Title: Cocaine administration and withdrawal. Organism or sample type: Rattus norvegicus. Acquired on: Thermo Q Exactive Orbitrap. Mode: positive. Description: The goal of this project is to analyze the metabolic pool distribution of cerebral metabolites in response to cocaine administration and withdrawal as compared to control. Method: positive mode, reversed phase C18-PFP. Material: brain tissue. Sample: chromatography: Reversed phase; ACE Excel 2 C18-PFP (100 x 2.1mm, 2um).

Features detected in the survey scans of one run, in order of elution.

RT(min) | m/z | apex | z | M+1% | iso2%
3.62 | 370.8 | 1.0e5 | - | - | -
3.62 | 187.0 | 8.4e4 | - | - | -
3.62 | 740.4 | 8.0e4 | 1 | 42 | 16
3.62 | 813.0 | 7.5e4 | 1 | 20 | -
3.62 | 381.7 | 6.1e4 | - | - | -
3.62 | 362.3 | 5.2e4 | - | - | -
3.62 | 870.4 | 3.8e4 | 1 | 49 | -
3.62 | 194.1 | 3.6e4 | - | - | -
3.62 | 690.8 | 3.3e4 | 1 | 45 | -
3.62 | 892.4 | 3.0e4 | 1 | 44 | -
3.62 | 915.0 | 2.6e4 | - | - | -
3.62 | 717.7 | 2.5e4 | - | - | -
3.62 | 861.2 | 6.9e4 | 1 | 43 | -
3.62 | 438.4 | 5.2e4 | - | - | -
3.62 | 304.2 | 4.9e4 | 1 | 28 | -
3.62 | 935.9 | 3.9e4 | 1 | 47 | -
3.62 | 923.9 | 2.7e4 | - | - | -
3.63 | 682.6 | 4.6e4 | - | - | -
3.63 | 813.4 | 4.6e4 | 1 | 33 | -
3.63 | 377.2 | 4.3e4 | - | - | -
3.63 | 421.3 | 3.6e4 | 1 | 36 | -
3.64 | 162.1 | 5.9e4 | - | - | -
3.65 | 273.2 | 5.0e4 | 1 | 28 | 25
3.65 | 518.5 | 3.8e4 | - | - | -
3.65 | 268.1 | 3.4e4 | - | - | -
3.65 | 86.5 | 2.5e4 | - | - | -
3.66 | 235.1 | 4.9e4 | - | - | -
3.66 | 835.9 | 4.3e4 | - | - | -
3.66 | 394.2 | 3.7e4 | - | - | -
3.66 | 905.2 | 3.2e4 | - | - | -
3.66 | 251.2 | 2.9e4 | - | - | -
3.67 | 352.3 | 6.4e4 | 1 | 28 | -
3.67 | 460.4 | 6.4e4 | 1 | 33 | -
3.67 | 234.0 | 5.3e4 | - | - | -
3.67 | 206.9 | 4.6e4 | - | - | -
3.67 | 362.2 | 4.2e4 | - | - | -
3.67 | 141.2 | 3.5e4 | - | - | -
3.67 | 346.2 | 3.1e4 | - | - | -
3.68 | 402.0 | 9.5e4 | - | - | -
3.68 | 384.3 | 5.9e4 | - | - | -
